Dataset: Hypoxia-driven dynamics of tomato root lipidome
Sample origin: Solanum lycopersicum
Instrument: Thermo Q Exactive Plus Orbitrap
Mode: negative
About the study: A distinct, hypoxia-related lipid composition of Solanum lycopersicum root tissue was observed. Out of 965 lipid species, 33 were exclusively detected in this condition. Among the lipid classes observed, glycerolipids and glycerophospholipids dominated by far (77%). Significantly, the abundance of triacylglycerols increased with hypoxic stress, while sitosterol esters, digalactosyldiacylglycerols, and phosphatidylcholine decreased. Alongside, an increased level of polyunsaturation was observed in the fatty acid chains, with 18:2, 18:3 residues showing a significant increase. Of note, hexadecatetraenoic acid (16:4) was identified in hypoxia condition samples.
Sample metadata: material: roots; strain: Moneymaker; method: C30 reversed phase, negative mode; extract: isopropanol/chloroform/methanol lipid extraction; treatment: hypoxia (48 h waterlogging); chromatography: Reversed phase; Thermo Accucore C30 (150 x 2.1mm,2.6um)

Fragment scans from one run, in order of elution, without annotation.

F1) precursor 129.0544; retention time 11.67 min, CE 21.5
strong (>30%): 70.5302 99.9244 85.0282
medium (5-30%): 105.7267 62.4381

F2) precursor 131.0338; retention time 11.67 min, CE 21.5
strong (>30%): 113.9249 99.9243
medium (5-30%): 87.0437 85.0643 131.0336 98.9375
weak (<5%): 113.0227 120.1495 55.8931 65.0956

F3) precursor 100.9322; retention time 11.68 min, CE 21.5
strong (>30%): 100.9322
medium (5-30%): 99.9243 100.9247
weak (<5%): 100.8986

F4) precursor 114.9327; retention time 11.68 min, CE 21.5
strong (>30%): 114.9327 99.9244
medium (5-30%): 68.9943 97.9299

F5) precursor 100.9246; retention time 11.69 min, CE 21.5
strong (>30%): 100.9321 99.9243
medium (5-30%): 100.9246
weak (<5%): 100.9658 100.9027

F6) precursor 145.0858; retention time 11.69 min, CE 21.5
strong (>30%): 115.9194 100.9322
medium (5-30%): 116.9194 101.9324 99.9243 116.9272
weak (<5%): 101.0592 83.0487 71.0448

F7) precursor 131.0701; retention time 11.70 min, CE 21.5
strong (>30%): 113.9249
medium (5-30%): 99.9242 87.0436 131.0700 85.0642 98.9376
weak (<5%): 62.0057 93.9168

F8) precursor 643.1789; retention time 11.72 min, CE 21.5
strong (>30%): 158.9744 115.9194
medium (5-30%): 100.9322
weak (<5%): 116.9265 313.9151 449.9579 99.9245

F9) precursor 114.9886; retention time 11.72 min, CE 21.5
strong (>30%): 99.9243
medium (5-30%): 68.9943 97.9299
weak (<5%): 70.8890

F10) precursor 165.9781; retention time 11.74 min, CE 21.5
strong (>30%): 165.9781
weak (<5%): 70.0995 134.0057 57.9742

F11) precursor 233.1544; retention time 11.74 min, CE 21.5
strong (>30%): 233.1540
weak (<5%): 83.0488 96.9363 53.0305 188.9420

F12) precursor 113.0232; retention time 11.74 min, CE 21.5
strong (>30%): 68.9943

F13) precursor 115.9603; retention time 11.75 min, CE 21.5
strong (>30%): 99.9243
medium (5-30%): 115.9617

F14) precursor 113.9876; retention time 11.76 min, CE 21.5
strong (>30%): 68.9942 69.9976 97.9298
medium (5-30%): 113.9878
weak (<5%): 59.0486 82.8792

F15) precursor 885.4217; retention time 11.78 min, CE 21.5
strong (>30%): 579.2016 577.1871 793.4138 533.1922 535.2089
medium (5-30%): 270.9654 196.0373 214.0476 288.9738 531.1844

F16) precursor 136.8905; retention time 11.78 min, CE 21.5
strong (>30%): 136.8905
medium (5-30%): 93.0330 97.2686
weak (<5%): 97.2628 91.6238 94.8330

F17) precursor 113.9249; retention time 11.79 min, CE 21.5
strong (>30%): 113.9249 68.9942 69.9976
medium (5-30%): 97.9299
weak (<5%): 102.1416

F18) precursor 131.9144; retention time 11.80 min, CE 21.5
strong (>30%): 115.9194
medium (5-30%): 99.9243 100.9322

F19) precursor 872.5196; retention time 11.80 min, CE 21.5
strong (>30%): 158.9745 115.9194
medium (5-30%): 100.9322
weak (<5%): 156.9806

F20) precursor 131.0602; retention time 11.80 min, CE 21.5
strong (>30%): 113.9250 131.0603 99.9242
medium (5-30%): 87.0437 85.0645 98.9375
weak (<5%): 52.0587 99.8928

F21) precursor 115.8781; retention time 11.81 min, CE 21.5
strong (>30%): 99.9244
medium (5-30%): 69.3761 69.3803
weak (<5%): 115.8786

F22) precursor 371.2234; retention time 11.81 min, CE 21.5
strong (>30%): 371.2193 195.1020 71.0989 71.1036 353.2116
medium (5-30%): 154.9368 77.0933 348.1856 250.2666

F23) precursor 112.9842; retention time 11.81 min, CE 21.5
strong (>30%): 68.9943
medium (5-30%): 112.9843

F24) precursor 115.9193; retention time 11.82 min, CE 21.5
strong (>30%): 115.9194
medium (5-30%): 99.9243

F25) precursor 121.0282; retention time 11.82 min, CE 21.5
strong (>30%): 121.0282
medium (5-30%): 70.1873 70.1829 94.0285
weak (<5%): 80.2533 53.1052 97.5528 106.5408 53.5204 58.6993

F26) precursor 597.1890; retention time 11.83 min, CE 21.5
strong (>30%): 158.9744 115.9194
medium (5-30%): 100.9321 112.9843 141.0750 376.2805 442.4046
weak (<5%): 106.9738

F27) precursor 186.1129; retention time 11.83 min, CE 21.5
strong (>30%): 186.1128 125.0959 70.0781
medium (5-30%): 158.8914 142.8971 59.0123
weak (<5%): 94.8572

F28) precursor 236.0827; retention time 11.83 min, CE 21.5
strong (>30%): 178.0403 176.0244 103.9186
medium (5-30%): 236.0827 91.9298 174.0092 190.9271 114.1382 213.7634 54.9417

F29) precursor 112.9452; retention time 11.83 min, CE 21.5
strong (>30%): 68.9942

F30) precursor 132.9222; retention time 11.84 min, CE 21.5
strong (>30%): 115.9194
medium (5-30%): 132.9221 100.9322
weak (<5%): 116.9195
